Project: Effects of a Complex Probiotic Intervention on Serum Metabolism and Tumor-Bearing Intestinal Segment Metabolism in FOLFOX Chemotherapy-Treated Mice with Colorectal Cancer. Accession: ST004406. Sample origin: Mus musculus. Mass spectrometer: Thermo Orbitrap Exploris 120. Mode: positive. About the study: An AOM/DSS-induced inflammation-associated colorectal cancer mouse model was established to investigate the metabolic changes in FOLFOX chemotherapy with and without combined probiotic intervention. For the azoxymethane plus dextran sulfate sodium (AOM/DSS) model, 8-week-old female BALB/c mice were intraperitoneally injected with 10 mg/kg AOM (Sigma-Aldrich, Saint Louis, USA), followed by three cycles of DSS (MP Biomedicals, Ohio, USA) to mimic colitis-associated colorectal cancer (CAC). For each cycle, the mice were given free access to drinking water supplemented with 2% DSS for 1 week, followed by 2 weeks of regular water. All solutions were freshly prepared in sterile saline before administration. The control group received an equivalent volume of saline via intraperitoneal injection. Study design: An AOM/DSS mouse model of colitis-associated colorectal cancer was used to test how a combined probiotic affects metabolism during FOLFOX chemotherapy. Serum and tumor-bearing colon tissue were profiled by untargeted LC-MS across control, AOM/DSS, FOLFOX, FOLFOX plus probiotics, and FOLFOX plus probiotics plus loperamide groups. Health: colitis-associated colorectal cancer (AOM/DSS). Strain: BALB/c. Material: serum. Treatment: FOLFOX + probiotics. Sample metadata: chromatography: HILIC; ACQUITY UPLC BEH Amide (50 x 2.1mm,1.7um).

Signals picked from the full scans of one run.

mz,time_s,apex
247.176,161,3.3e5
334.168,161,2.8e5
147.117,161,1.3e5
307.122,161,1.0e5
512.415,161,7.3e4
165.099,161,7.1e4
457.233,161,6.7e4
133.079,161,6.7e4
417.240,162,2.5e5
292.198,162,2.3e5
245.095,162,2.2e5
435.251,162,1.8e5
476.304,162,1.5e5
452.277,162,1.3e5
227.085,162,1.2e5
176.139,162,5.7e5
194.139,162,2.3e5
393.240,162,8.1e4
107.967,162,6.8e4
202.118,163,2.1e6
254.100,163,3.7e5
232.118,163,3.1e5
177.134,163,2.7e5
158.129,163,2.4e5
401.287,163,1.9e5
271.096,163,1.7e5
244.177,163,1.6e5
252.052,163,1.5e5
279.134,163,1.2e5
332.153,163,9.6e4
566.345,163,9.0e4
206.150,163,8.4e4
296.053,163,7.8e4
364.153,163,7.7e4
260.074,164,8.3e5
230.070,164,6.8e5
178.086,164,6.7e5
342.170,164,5.5e5
555.310,164,4.4e5
373.208,164,3.9e5
276.048,164,3.9e5
301.143,164,3.0e5
133.099,164,2.9e5
158.081,164,2.6e5
214.092,164,2.5e5
252.102,164,2.2e5
288.180,164,2.1e5
205.061,164,2.0e5
248.043,164,2.0e5
176.066,164,2.0e5
116.107,164,1.8e5
319.154,164,1.5e5
237.098,164,1.5e5
219.027,164,1.4e5
87.093,164,1.3e5
416.261,164,1.3e5
358.197,164,1.3e5
80.049,164,1.2e5
126.990,164,1.2e5
223.084,164,1.2e5
361.165,164,1.1e5
337.142,164,1.1e5
236.074,164,1.0e5
229.086,164,1.0e5
315.087,164,1.0e5
255.119,164,9.8e4
250.038,164,9.5e4
228.196,164,9.1e4
170.129,164,8.2e4
319.116,164,8.2e4
204.086,164,7.9e4
288.253,164,7.1e4
425.240,164,7.0e4
130.086,164,1.6e6
454.316,164,8.3e5
220.108,164,6.5e5
199.101,164,4.1e5
244.079,164,3.4e5
264.095,164,3.1e5
260.053,164,2.9e5
117.048,164,2.7e5
182.075,164,2.5e5
394.115,164,2.5e5
233.063,164,2.5e5
203.081,164,2.0e5
172.097,164,2.0e5
376.208,164,1.9e5
152.071,164,1.7e5
353.087,164,7.8e4
76.076,164,7.3e4
183.076,164,7.1e4
223.108,164,6.8e4
150.112,165,1.8e6
186.112,165,4.6e5
280.069,165,3.5e5
84.081,165,3.4e5
287.092,165,2.6e5
162.076,165,2.4e5
191.081,165,2.3e5
113.071,165,1.4e5
